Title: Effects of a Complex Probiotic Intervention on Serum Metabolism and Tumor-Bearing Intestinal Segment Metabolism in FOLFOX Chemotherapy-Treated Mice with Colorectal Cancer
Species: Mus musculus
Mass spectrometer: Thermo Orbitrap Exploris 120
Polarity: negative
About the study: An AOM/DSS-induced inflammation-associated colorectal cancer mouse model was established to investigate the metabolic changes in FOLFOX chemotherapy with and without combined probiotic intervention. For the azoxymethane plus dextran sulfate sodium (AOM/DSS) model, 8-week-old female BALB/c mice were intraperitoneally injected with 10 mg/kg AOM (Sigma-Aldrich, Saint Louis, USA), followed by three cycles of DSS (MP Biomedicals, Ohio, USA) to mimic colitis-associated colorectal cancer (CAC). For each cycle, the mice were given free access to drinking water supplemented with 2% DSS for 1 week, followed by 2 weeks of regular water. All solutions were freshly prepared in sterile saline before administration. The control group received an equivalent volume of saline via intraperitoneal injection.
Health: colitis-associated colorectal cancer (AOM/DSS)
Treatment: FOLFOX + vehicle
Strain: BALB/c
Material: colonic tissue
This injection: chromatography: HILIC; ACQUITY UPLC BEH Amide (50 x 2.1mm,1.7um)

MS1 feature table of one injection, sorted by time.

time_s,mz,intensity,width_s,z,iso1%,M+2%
284,191.030,2.9e5,48,-,-,-
284,532.841,2.4e5,16,-,-,-
284,197.894,2.3e5,11,-,-,-
284,548.814,2.1e5,16,-,-,-
284,454.837,1.8e5,28,-,-,-
284,534.803,1.5e5,9,-,-,-
284,630.816,1.3e5,7,-,-,-
285,186.964,1.1e6,26,-,-,-
285,336.886,4.3e5,32,-,-,-
285,314.880,3.7e5,9,-,-,-
285,450.838,2.7e5,30,-,-,-
286,625.184,4.4e5,3,-,-,-
286,723.161,1.6e5,3,-,-,-
287,684.969,1.3e5,9,-,-,-
288,467.034,6.3e5,9,1,8,-
288,293.062,5.4e5,14,-,-,-
288,489.017,3.6e5,12,-,-,-
288,369.058,2.4e5,9,-,-,-
288,565.010,2.3e5,9,-,-,-
288,156.936,2.0e5,10,-,-,-
288,407.013,1.4e5,12,-,-,-
288,445.192,1.4e5,7,-,-,-
288,149.046,1.3e5,110,-,-,-
288,228.920,1.1e6,10,-,-,-
288,270.938,9.7e5,33,-,-,-
288,271.080,4.7e5,12,-,-,-
288,586.993,2.7e5,11,-,-,-
288,309.036,1.8e5,15,-,-,-
288,543.168,1.6e5,6,-,-,-
289,391.039,4.5e5,14,-,-,-
289,255.107,3.5e5,20,-,-,-
289,269.942,2.7e5,32,-,-,-
289,131.082,1.6e5,13,-,-,-
289,413.021,1.6e5,16,-,-,-
289,510.999,1.5e5,14,-,-,-
289,504.991,1.5e5,9,-,-,-
290,191.007,2.8e5,48,-,-,-
290,191.034,1.3e5,47,-,-,-
290,159.965,4.3e5,45,-,-,-
290,281.014,2.6e5,29,-,-,-
292,145.098,1.3e6,10,1,8,-
292,265.056,3.2e5,11,-,-,-
292,274.989,2.4e5,25,-,-,-
292,118.998,4.4e5,34,-,-,-
292,281.978,1.9e5,31,-,-,-
293,282.974,7.5e5,30,-,-,-
293,323.145,4.0e5,6,1,12,-
293,421.121,2.5e5,7,-,-,-
294,356.860,2.2e5,31,-,-,-
301,472.820,1.5e5,30,-,-,-
301,304.187,1.3e5,4,-,-,-
303,294.992,1.6e6,27,-,-,-
303,313.003,4.6e5,37,-,-,-
303,293.996,3.7e5,27,-,-,-
303,330.996,2.8e5,35,1,15,-
304,116.982,2.5e5,48,-,-,-
305,238.910,1.3e5,33,-,-,-
307,385.005,1.6e5,18,-,-,-
308,306.856,3.1e5,17,-,-,-
308,274.871,2.7e5,14,-,-,-
308,314.857,1.9e5,16,-,-,-
309,312.855,5.2e5,16,-,-,-
309,371.973,4.2e5,16,-,-,-
309,348.915,3.3e5,22,1,18,-
309,308.854,2.1e5,15,-,-,-
309,240.870,1.8e5,23,-,-,-
309,176.895,1.5e5,16,-,-,-
309,238.869,1.3e5,23,-,-,-
309,396.854,1.3e5,22,-,-,-
309,174.946,1.6e6,23,-,-,-
309,234.913,1.0e6,18,-,-,-
309,252.923,7.5e5,17,-,-,-
309,116.928,7.1e5,26,-,-,-
309,289.948,6.3e5,20,1,13,-
309,350.859,4.9e5,10,1,28,62
309,312.890,4.0e5,16,1,19,-
309,192.911,4.0e5,18,-,-,-
309,310.854,3.5e5,18,-,-,-
309,309.855,3.3e5,17,-,-,-
309,290.945,3.2e5,21,-,-,-
309,330.900,2.7e5,14,1,16,-
309,450.947,2.6e5,11,1,23,-
309,276.894,2.4e5,32,-,-,-
309,274.880,2.2e5,14,-,-,-
309,84.951,1.9e5,32,-,-,-
309,284.918,1.8e5,17,-,-,-
309,256.918,1.4e5,35,-,-,-
310,366.926,1.3e6,13,1,18,8
310,287.952,1.3e6,21,-,-,-
310,195.905,1.2e6,19,1,8,-
310,273.882,5.5e5,15,-,-,-
310,246.949,3.8e5,33,-,-,-
310,196.903,3.3e5,18,-,-,-
310,365.929,3.1e5,13,-,-,-
310,390.980,2.4e5,19,1,16,-
310,311.855,2.1e5,17,-,-,-
310,173.965,2.1e5,32,-,-,-
310,390.831,2.0e5,11,-,-,-
310,260.975,1.7e5,40,-,-,-
310,270.888,1.3e5,16,-,-,-
